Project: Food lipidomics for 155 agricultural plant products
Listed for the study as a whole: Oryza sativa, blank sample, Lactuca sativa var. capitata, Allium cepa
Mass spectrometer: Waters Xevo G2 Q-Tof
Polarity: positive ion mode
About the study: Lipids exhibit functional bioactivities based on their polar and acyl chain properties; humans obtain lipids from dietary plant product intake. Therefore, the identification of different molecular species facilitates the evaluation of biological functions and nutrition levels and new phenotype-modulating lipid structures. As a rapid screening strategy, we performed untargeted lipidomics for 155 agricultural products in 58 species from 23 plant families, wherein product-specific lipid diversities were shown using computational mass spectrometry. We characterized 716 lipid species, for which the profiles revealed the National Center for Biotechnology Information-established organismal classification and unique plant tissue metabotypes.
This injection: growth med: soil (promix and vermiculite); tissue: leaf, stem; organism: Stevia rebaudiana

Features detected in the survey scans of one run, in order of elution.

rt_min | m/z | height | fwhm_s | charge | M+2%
2.09 | 228.198 | 1.2e3 | 4 | - | -
2.09 | 545.386 | 7.3e2 | 7 | - | -
2.09 | 714.505 | 5.2e2 | 4 | - | -
2.09 | 765.439 | 3.8e2 | 3 | - | -
2.10 | 285.223 | 1.7e3 | 6 | - | -
2.10 | 836.512 | 7.3e2 | 2 | - | -
2.10 | 428.391 | 4.8e2 | 4 | - | -
2.10 | 173.132 | 3.3e2 | 5 | - | -
2.10 | 242.247 | 3.2e2 | 2 | - | -
2.10 | 175.147 | 1.2e3 | 1 | - | -
2.10 | 269.230 | 9.0e2 | 1 | - | -
2.10 | 690.500 | 5.1e2 | 7 | - | -
2.10 | 747.413 | 4.4e2 | 3 | - | -
2.10 | 821.519 | 4.0e2 | 4 | - | -
2.11 | 319.299 | 9.1e2 | 2 | - | -
2.11 | 286.226 | 7.0e2 | 5 | - | -
2.11 | 845.503 | 6.3e2 | 2 | - | -
2.11 | 805.500 | 3.8e2 | 4 | - | -
2.11 | 794.461 | 3.8e2 | 3 | - | -
2.11 | 287.238 | 1.2e3 | 4 | - | -
2.11 | 760.471 | 1.0e3 | 4 | - | -
2.11 | 354.329 | 8.5e2 | 3 | - | -
2.11 | 336.280 | 4.8e2 | 2 | - | -
2.11 | 804.532 | 4.7e2 | 2 | - | -
2.11 | 674.427 | 4.2e2 | 2 | - | -
2.11 | 563.379 | 3.7e2 | 3 | - | -
2.11 | 841.515 | 3.7e2 | 2 | - | -
2.12 | 399.345 | 1.8e3 | 3 | 1 | -
2.12 | 789.515 | 1.1e3 | 2 | - | -
2.12 | 888.531 | 6.0e2 | 2 | - | -
2.12 | 701.450 | 5.6e2 | 5 | - | -
2.12 | 885.482 | 5.4e2 | 7 | - | -
2.12 | 761.485 | 5.0e2 | 6 | - | -
2.12 | 804.508 | 4.3e2 | 6 | - | -
2.12 | 599.396 | 3.5e2 | 4 | - | -
2.13 | 900.532 | 1.1e3 | 4 | - | -
2.13 | 787.497 | 9.7e2 | 5 | - | -
2.13 | 179.070 | 5.8e2 | 6 | - | -
2.13 | 858.579 | 3.8e2 | 2 | - | -
2.14 | 743.480 | 1.2e3 | 6 | - | -
2.14 | 770.456 | 9.7e2 | 4 | - | -
2.14 | 827.496 | 7.4e2 | 2 | - | -
2.14 | 772.493 | 6.8e2 | 4 | 1 | -
2.14 | 823.518 | 6.1e2 | 4 | - | -
2.14 | 269.226 | 5.7e2 | 4 | - | -
2.14 | 809.439 | 3.4e2 | 3 | - | -
2.14 | 786.496 | 3.3e2 | 7 | - | -
2.14 | 609.452 | 1.8e3 | 4 | 1 | -
2.14 | 628.248 | 1.7e3 | 5 | - | -
2.14 | 822.528 | 1.2e3 | 4 | - | -
2.14 | 824.546 | 7.8e2 | 4 | - | -
2.14 | 820.511 | 6.8e2 | 4 | - | -
2.14 | 312.363 | 6.0e2 | 4 | - | -
2.14 | 881.546 | 5.4e2 | 4 | - | -
2.14 | 187.152 | 4.4e2 | 3 | - | -
2.14 | 335.294 | 4.0e2 | 4 | - | -
2.15 | 880.524 | 1.3e3 | 9 | 1 | -
2.15 | 1195.632 | 1.2e3 | 3 | - | -
2.15 | 861.493 | 1.1e3 | 4 | 1 | -
2.15 | 625.448 | 1.1e3 | 5 | - | -
2.15 | 841.533 | 1.0e3 | 5 | - | -
2.15 | 184.075 | 9.9e2 | 5 | - | -
2.15 | 843.478 | 6.5e2 | 4 | - | -
2.15 | 624.433 | 5.6e2 | 7 | - | -
2.15 | 311.161 | 5.5e2 | 2 | - | -
2.15 | 830.512 | 5.5e2 | 3 | - | -
2.15 | 607.430 | 4.6e2 | 5 | - | -
2.15 | 584.408 | 4.5e2 | 7 | - | -
2.15 | 826.527 | 3.4e2 | 5 | - | -
2.16 | 845.499 | 1.3e3 | 3 | 1 | -
2.16 | 188.958 | 6.8e2 | 6 | - | -
2.16 | 184.073 | 6.6e2 | 8 | - | -
2.16 | 658.402 | 3.9e2 | 5 | - | -
2.18 | 710.444 | 7.9e2 | 8 | - | -
2.18 | 588.371 | 5.5e2 | 7 | - | -
2.19 | 149.024 | 5.8e2 | 8 | - | -
2.19 | 718.424 | 4.4e2 | 4 | - | -
2.19 | 872.529 | 3.4e2 | 7 | - | -
2.19 | 567.258 | 3.2e2 | 5 | - | -
2.20 | 190.951 | 7.9e2 | 8 | - | -
2.20 | 704.443 | 3.3e2 | 5 | - | -
2.22 | 109.103 | 1.7e3 | 5 | - | -
2.22 | 173.135 | 1.6e3 | 6 | - | -
2.22 | 149.132 | 1.3e3 | 5 | - | -
2.22 | 121.102 | 7.1e2 | 6 | - | -
2.22 | 203.178 | 5.2e2 | 7 | - | -
2.25 | 408.348 | 1.7e3 | 6 | - | -
2.25 | 159.115 | 8.2e2 | 7 | - | -
2.25 | 690.510 | 4.0e2 | 5 | - | -
2.25 | 199.170 | 3.6e2 | 13 | - | -
2.27 | 662.439 | 9.9e2 | 4 | - | -
2.27 | 704.484 | 6.2e2 | 11 | - | -
2.29 | 600.413 | 1.2e3 | 9 | - | -
2.29 | 188.962 | 5.2e2 | 7 | - | -
2.29 | 986.579 | 5.2e2 | 6 | - | -
2.29 | 337.265 | 5.2e2 | 8 | - | -
2.29 | 714.504 | 4.1e2 | 4 | - | -
2.29 | 760.505 | 4.0e2 | 7 | - | -
2.31 | 720.482 | 1.6e3 | 4 | - | -
2.31 | 352.319 | 1.4e3 | 4 | - | -
2.31 | 718.470 | 1.3e3 | 9 | - | -
2.31 | 801.509 | 9.6e2 | 5 | - | -
2.31 | 1154.984 | 6.5e2 | 4 | - | -
2.31 | 842.563 | 4.4e2 | 3 | - | -
2.32 | 814.514 | 1.0e3 | 4 | - | -
2.32 | 773.469 | 7.3e2 | 6 | - | -
2.32 | 188.960 | 6.3e2 | 9 | - | -
2.32 | 629.461 | 5.6e2 | 6 | - | -
2.32 | 634.405 | 3.7e2 | 4 | - | -
2.32 | 650.436 | 3.1e2 | 8 | - | -
2.33 | 772.477 | 1.4e3 | 3 | - | -
2.33 | 768.509 | 5.3e2 | 4 | - | -
2.33 | 630.460 | 4.8e2 | 4 | - | -
2.33 | 815.529 | 4.6e2 | 6 | - | -
2.33 | 335.240 | 3.4e2 | 11 | - | -
2.33 | 820.498 | 3.1e2 | 6 | - | -
2.34 | 728.506 | 7.4e2 | 4 | - | -
2.34 | 773.517 | 6.0e2 | 5 | - | -
2.34 | 723.446 | 5.4e2 | 2 | - | -
2.34 | 746.490 | 4.4e2 | 7 | - | -
2.34 | 149.020 | 3.5e2 | 12 | - | -
2.35 | 593.272 | 9.5e2 | 5 | - | -
2.35 | 678.433 | 8.7e2 | 2 | - | -
2.35 | 747.413 | 6.7e2 | 3 | - | -
2.35 | 703.471 | 6.6e2 | 4 | - | -
2.35 | 530.391 | 6.1e2 | 5 | - | -
2.35 | 746.502 | 5.7e2 | 2 | - | -
2.35 | 629.448 | 5.0e2 | 3 | - | -
2.35 | 978.600 | 3.7e2 | 2 | - | -
2.35 | 271.272 | 3.4e2 | 7 | - | -
2.35 | 662.459 | 4.0e2 | 1 | - | -
2.35 | 802.503 | 3.3e2 | 8 | - | -
2.35 | 818.510 | 3.2e2 | 2 | - | -
2.36 | 619.431 | 1.3e3 | 6 | 1 | -
2.36 | 852.535 | 7.6e2 | 3 | - | -
2.36 | 300.290 | 6.4e2 | 3 | - | -
2.36 | 676.459 | 5.8e2 | 9 | - | -
2.36 | 170.130 | 5.2e2 | 7 | - | -
2.36 | 984.572 | 4.5e2 | 3 | 1 | -
2.36 | 688.487 | 3.1e2 | 4 | - | -
2.36 | 743.438 | 1.3e3 | 5 | - | -
2.36 | 619.439 | 9.9e2 | 3 | - | -
2.36 | 678.421 | 6.4e2 | 4 | - | -
2.36 | 581.386 | 5.4e2 | 5 | - | -
2.36 | 763.494 | 4.7e2 | 3 | - | -
2.36 | 747.507 | 4.5e2 | 2 | - | -
2.36 | 648.470 | 4.4e2 | 4 | - | -
2.36 | 593.282 | 3.6e2 | 2 | - | -
2.36 | 1003.595 | 3.3e2 | 9 | - | -
2.37 | 702.467 | 1.6e3 | 7 | - | -
2.37 | 986.596 | 1.2e3 | 6 | - | -
2.37 | 524.376 | 1.1e3 | 5 | - | -
2.37 | 660.418 | 9.9e2 | 6 | - | -
2.37 | 744.429 | 8.6e2 | 5 | - | -
2.37 | 827.544 | 5.3e2 | 5 | 1 | -
2.37 | 722.437 | 4.9e2 | 7 | - | -
2.37 | 267.265 | 3.3e2 | 3 | - | -
2.38 | 827.508 | 9.1e2 | 7 | - | -
2.38 | 777.476 | 4.6e2 | 4 | - | -
2.39 | 541.386 | 9.4e2 | 5 | - | -
2.39 | 739.493 | 9.1e2 | 5 | - | -
2.39 | 661.433 | 4.1e2 | 5 | - | -
2.40 | 524.361 | 1.3e3 | 3 | - | -
2.40 | 580.414 | 1.1e3 | 3 | - | -
2.40 | 712.488 | 5.0e2 | 6 | - | -
2.40 | 285.217 | 4.2e2 | 4 | - | -
2.42 | 619.421 | 9.0e2 | 15 | - | -
2.42 | 690.499 | 6.7e2 | 6 | - | -
2.42 | 987.601 | 5.8e2 | 9 | - | -
2.42 | 623.406 | 5.6e2 | 5 | - | -
2.42 | 714.476 | 5.3e2 | 6 | - | -
2.42 | 840.526 | 5.0e2 | 10 | - | -
2.42 | 171.148 | 3.6e2 | 9 | - | -
2.42 | 199.173 | 3.2e2 | 7 | - | -
2.44 | 169.131 | 5.4e2 | 5 | - | -
2.44 | 681.479 | 5.0e2 | 7 | - | -
2.44 | 149.024 | 4.7e2 | 5 | - | -
2.44 | 703.470 | 3.8e2 | 4 | - | -
2.45 | 354.344 | 9.4e2 | 7 | - | -
2.45 | 349.261 | 3.8e2 | 7 | - | -
2.45 | 118.089 | 3.6e2 | 11 | - | -
2.46 | 331.248 | 6.8e2 | 5 | - | -
2.46 | 758.473 | 4.3e2 | 11 | - | -
2.47 | 272.246 | 1.8e3 | 5 | - | -
2.47 | 287.238 | 1.2e3 | 7 | - | -
2.47 | 249.185 | 1.2e3 | 4 | - | -
2.47 | 790.514 | 1.1e3 | 5 | - | -
2.47 | 336.324 | 5.2e2 | 8 | - | -
2.47 | 191.182 | 5.2e2 | 5 | - | -
2.47 | 289.255 | 4.7e2 | 8 | - | -
2.47 | 601.294 | 3.3e2 | 10 | - | -
2.47 | 119.086 | 3.1e2 | 7 | - | -
2.50 | 696.475 | 1.0e3 | 5 | 1 | -
2.50 | 282.282 | 9.9e2 | 7 | - | -
2.51 | 748.477 | 1.5e3 | 5 | - | -
2.53 | 654.429 | 1.5e3 | 4 | - | -
2.53 | 349.241 | 3.7e2 | 4 | - | -
2.53 | 776.475 | 3.4e2 | 9 | - | -
2.53 | 270.281 | 3.3e2 | 6 | - | -
2.54 | 678.470 | 1.5e3 | 6 | - | -
2.54 | 167.111 | 6.4e2 | 6 | - | -
2.54 | 841.550 | 6.3e2 | 5 | - | -
2.54 | 547.400 | 5.4e2 | 10 | - | -
2.54 | 679.460 | 4.8e2 | 9 | - | -
2.54 | 759.470 | 4.2e2 | 7 | - | -
2.56 | 167.108 | 1.3e3 | 10 | - | -
2.56 | 802.519 | 1.2e3 | 7 | - | -
2.56 | 111.096 | 5.3e2 | 7 | - | -
2.56 | 283.210 | 5.2e2 | 5 | - | -
2.56 | 182.132 | 3.5e2 | 9 | - | -
2.58 | 568.401 | 7.6e2 | 6 | - | -
2.58 | 371.099 | 6.2e2 | 7 | - | -
2.59 | 415.296 | 9.1e2 | 6 | - | -
2.59 | 581.396 | 6.7e2 | 7 | - | -
2.59 | 771.496 | 4.1e2 | 7 | - | -
2.59 | 287.244 | 3.8e2 | 5 | - | -
2.61 | 627.461 | 1.0e3 | 5 | - | -
2.61 | 1078.555 | 7.1e2 | 5 | - | -
2.62 | 609.441 | 9.1e2 | 3 | - | -
2.63 | 820.539 | 1.5e3 | 5 | 1 | -
2.63 | 607.297 | 1.3e3 | 6 | - | -
2.63 | 845.487 | 8.5e2 | 6 | - | -
2.63 | 188.960 | 7.1e2 | 10 | - | -
2.65 | 149.934 | 6.2e2 | 15 | - | -
2.65 | 271.272 | 4.0e2 | 11 | - | -
2.65 | 643.469 | 3.8e2 | 12 | - | -
2.67 | 419.778 | 4.8e2 | 7 | - | -
2.67 | 865.507 | 3.7e2 | 6 | - | -
2.69 | 375.272 | 3.2e2 | 6 | - | -
2.70 | 509.360 | 8.7e2 | 5 | - | -
2.70 | 600.311 | 7.8e2 | 4 | - | -
2.70 | 271.235 | 7.5e2 | 5 | - | -
2.70 | 391.278 | 5.8e2 | 9 | - | -
2.70 | 492.358 | 5.8e2 | 6 | - | -
2.70 | 301.214 | 5.7e2 | 5 | - | -
2.70 | 349.254 | 5.2e2 | 4 | - | -
2.70 | 149.022 | 4.9e2 | 5 | - | -
2.70 | 820.548 | 4.2e2 | 4 | - | -
2.70 | 716.517 | 3.3e2 | 9 | - | -
2.72 | 968.605 | 1.0e3 | 6 | - | -
2.72 | 229.200 | 6.2e2 | 5 | - | -
2.72 | 618.427 | 5.7e2 | 7 | - | -
2.72 | 951.556 | 4.7e2 | 3 | - | -
2.72 | 190.955 | 4.6e2 | 7 | - | -
2.72 | 612.463 | 3.5e2 | 5 | - | -
2.72 | 973.553 | 3.5e2 | 5 | - | -
2.73 | 988.626 | 9.5e2 | 6 | - | -
2.73 | 773.514 | 8.7e2 | 5 | - | -
2.73 | 628.470 | 3.3e2 | 8 | - | -
2.74 | 980.638 | 6.9e2 | 6 | - | -
2.74 | 199.168 | 3.6e2 | 3 | - | -
2.76 | 328.322 | 8.7e2 | 12 | 1 | -
2.76 | 757.475 | 7.0e2 | 3 | - | -
2.76 | 969.609 | 6.4e2 | 7 | - | -
2.76 | 790.511 | 5.2e2 | 12 | - | -
2.76 | 111.090 | 3.9e2 | 7 | - | -
2.77 | 980.616 | 1.4e3 | 5 | 1 | -
2.77 | 567.420 | 1.4e3 | 4 | - | -
2.78 | 810.522 | 7.3e2 | 6 | - | -
2.78 | 802.505 | 6.0e2 | 4 | - | -
2.78 | 759.479 | 5.7e2 | 3 | - | -
2.78 | 832.517 | 5.1e2 | 5 | - | -
2.78 | 605.444 | 4.5e2 | 10 | - | -
2.78 | 520.341 | 4.1e2 | 7 | - | -
2.78 | 118.086 | 3.9e2 | 18 | - | -
2.80 | 741.471 | 1.7e3 | 5 | - | -
2.80 | 792.503 | 1.1e3 | 6 | - | -
2.80 | 969.577 | 1.0e3 | 6 | - | -
2.82 | 757.455 | 1.3e3 | 3 | - | -
2.82 | 419.783 | 5.3e2 | 7 | - | -
2.82 | 712.493 | 4.4e2 | 19 | - | -
2.82 | 428.793 | 3.1e2 | 5 | - | -
2.82 | 830.550 | 1.4e3 | 7 | 1 | -
2.82 | 149.931 | 7.7e2 | 29 | - | -
2.82 | 421.293 | 6.4e2 | 7 | - | -
2.82 | 221.156 | 6.3e2 | 6 | - | -
2.82 | 491.357 | 6.3e2 | 11 | - | -
2.82 | 814.554 | 5.0e2 | 6 | - | -
2.82 | 825.576 | 4.2e2 | 4 | - | -
2.83 | 826.562 | 1.2e3 | 5 | - | -
2.83 | 832.561 | 5.2e2 | 3 | - | -
2.83 | 964.584 | 4.8e2 | 2 | - | -
2.84 | 568.488 | 8.8e2 | 6 | 1 | -
2.84 | 312.240 | 8.6e2 | 4 | - | -
2.84 | 715.495 | 4.9e2 | 3 | - | -
2.84 | 175.148 | 3.7e2 | 5 | - | -
2.84 | 780.511 | 3.5e2 | 4 | - | -
2.85 | 788.520 | 1.3e3 | 3 | - | -
2.85 | 882.579 | 5.4e2 | 3 | - | -
2.85 | 748.555 | 3.8e2 | 2 | - | -
2.85 | 713.483 | 3.6e2 | 9 | - | -
2.85 | 227.164 | 3.2e2 | 3 | - | -
2.86 | 601.339 | 1.2e3 | 6 | - | -
2.86 | 604.431 | 1.2e3 | 7 | - | -
2.86 | 567.433 | 1.2e3 | 5 | - | -
2.86 | 432.788 | 7.3e2 | 6 | - | -
2.86 | 690.499 | 6.2e2 | 22 | - | -
2.86 | 759.454 | 4.9e2 | 6 | - | -
2.88 | 604.439 | 1.3e3 | 7 | - | -
2.88 | 491.350 | 1.2e3 | 7 | 1 | -
2.88 | 962.599 | 1.1e3 | 6 | - | -
2.88 | 441.790 | 8.5e2 | 6 | 2 | -
2.88 | 970.589 | 6.0e2 | 6 | 1 | -
2.88 | 821.537 | 4.6e2 | 4 | - | -
2.88 | 586.431 | 4.3e2 | 6 | - | -
2.88 | 428.785 | 3.7e2 | 5 | - | -
2.89 | 585.418 | 1.4e3 | 6 | - | -
2.89 | 412.771 | 7.6e2 | 10 | - | -
2.89 | 760.479 | 4.7e2 | 10 | - | -
2.91 | 712.481 | 6.5e2 | 10 | - | -
2.91 | 970.632 | 6.4e2 | 6 | - | -
2.91 | 412.780 | 5.9e2 | 7 | 2 | -
2.91 | 743.468 | 5.6e2 | 11 | - | -
2.91 | 170.130 | 5.6e2 | 20 | - | -
2.91 | 840.536 | 3.7e2 | 6 | - | -
2.93 | 866.597 | 7.3e2 | 6 | - | -
2.94 | 830.529 | 9.4e2 | 9 | - | -
2.94 | 866.577 | 8.6e2 | 6 | - | -
2.94 | 865.570 | 7.2e2 | 8 | - | -
2.94 | 410.773 | 6.0e2 | 6 | - | -
2.94 | 565.392 | 5.8e2 | 10 | - | -
2.94 | 379.255 | 4.8e2 | 10 | - | -
2.94 | 968.571 | 3.5e2 | 7 | - | -
2.95 | 755.510 | 9.3e2 | 4 | - | -
2.95 | 791.552 | 7.0e2 | 4 | - | -
2.95 | 335.251 | 6.7e2 | 7 | - | -
2.95 | 757.468 | 6.4e2 | 6 | - | -
2.95 | 865.594 | 5.7e2 | 5 | - | -
2.95 | 760.494 | 5.0e2 | 7 | - | -
2.95 | 529.387 | 4.2e2 | 4 | - | -
2.95 | 827.461 | 3.6e2 | 7 | - | -
2.95 | 846.480 | 3.4e2 | 7 | - | -
2.98 | 814.513 | 1.5e3 | 8 | 1 | -
2.98 | 609.452 | 1.5e3 | 8 | 1 | -
2.98 | 794.536 | 1.0e3 | 7 | - | -
2.98 | 810.571 | 8.1e2 | 8 | - | -
2.98 | 144.982 | 5.7e2 | 6 | - | -
2.98 | 838.559 | 5.5e2 | 8 | - | -
3.00 | 812.540 | 1.8e3 | 2 | - | -
3.00 | 847.559 | 7.9e2 | 5 | - | -
3.00 | 147.930 | 7.5e2 | 15 | - | -
3.00 | 779.512 | 3.9e2 | 8 | - | -
3.00 | 799.541 | 3.2e2 | 3 | - | -
3.01 | 565.406 | 4.2e2 | 13 | - | -
3.02 | 798.548 | 6.4e2 | 8 | - | -
3.02 | 844.559 | 4.8e2 | 8 | - | -
3.02 | 802.517 | 4.2e2 | 5 | - | -
3.02 | 209.157 | 3.5e2 | 5 | - | -
3.04 | 802.565 | 1.0e3 | 5 | 1 | -
3.04 | 118.085 | 5.5e2 | 7 | - | -
3.04 | 442.294 | 4.5e2 | 7 | - | -
3.04 | 970.570 | 4.0e2 | 5 | - | -
3.04 | 188.956 | 3.8e2 | 16 | - | -
3.04 | 430.291 | 3.8e2 | 9 | - | -
3.04 | 618.418 | 3.2e2 | 9 | - | -
3.05 | 948.626 | 7.4e2 | 8 | - | -
3.05 | 425.302 | 4.6e2 | 13 | - | -
3.05 | 617.418 | 4.0e2 | 7 | - | -
3.06 | 420.781 | 1.2e3 | 6 | - | -
3.06 | 434.296 | 9.6e2 | 12 | - | -
3.06 | 770.535 | 9.3e2 | 13 | - | -
3.06 | 184.074 | 8.8e2 | 13 | - | -
3.06 | 946.606 | 8.3e2 | 5 | - | -
3.06 | 828.566 | 8.0e2 | 12 | - | -
3.06 | 962.594 | 7.4e2 | 5 | - | -
3.06 | 953.577 | 6.5e2 | 9 | - | -
3.06 | 412.279 | 3.3e2 | 9 | - | -
3.06 | 820.543 | 3.2e2 | 14 | - | -
3.09 | 450.349 | 1.0e3 | 8 | - | -
3.09 | 685.539 | 5.9e2 | 4 | - | -
3.09 | 350.269 | 4.9e2 | 9 | - | -
3.09 | 794.521 | 3.8e2 | 9 | - | -
3.09 | 867.578 | 3.2e2 | 9 | - | -
3.12 | 181.123 | 1.2e3 | 9 | - | -
3.12 | 790.517 | 1.1e3 | 10 | - | -
3.12 | 414.281 | 7.9e2 | 11 | - | -
3.12 | 799.580 | 6.6e2 | 8 | - | -
3.12 | 566.391 | 4.2e2 | 9 | - | -
3.15 | 791.516 | 1.8e3 | 9 | - | -
3.15 | 788.535 | 1.6e3 | 11 | - | -
3.15 | 411.790 | 9.9e2 | 12 | - | -
3.15 | 372.313 | 6.3e2 | 7 | - | -
3.15 | 789.554 | 5.0e2 | 11 | - | -
3.15 | 627.471 | 3.9e2 | 8 | - | -
3.17 | 613.478 | 1.6e3 | 7 | - | -
3.17 | 424.792 | 1.4e3 | 11 | - | -
3.17 | 429.793 | 1.2e3 | 7 | - | -
3.17 | 811.549 | 8.2e2 | 7 | - | -
3.17 | 771.532 | 4.3e2 | 9 | - | -
3.17 | 191.074 | 3.3e2 | 11 | - | -
3.19 | 822.546 | 1.6e3 | 10 | - | -
3.19 | 338.264 | 1.5e3 | 5 | - | -
3.19 | 800.545 | 1.5e3 | 17 | - | -
3.19 | 424.787 | 1.2e3 | 11 | - | -
3.19 | 408.775 | 8.7e2 | 5 | - | -
3.19 | 403.763 | 8.2e2 | 11 | - | -
3.19 | 149.934 | 7.5e2 | 7 | - | -
3.19 | 411.782 | 7.4e2 | 14 | - | -
3.19 | 171.150 | 3.6e2 | 22 | - | -
3.21 | 966.636 | 7.8e2 | 13 | - | -
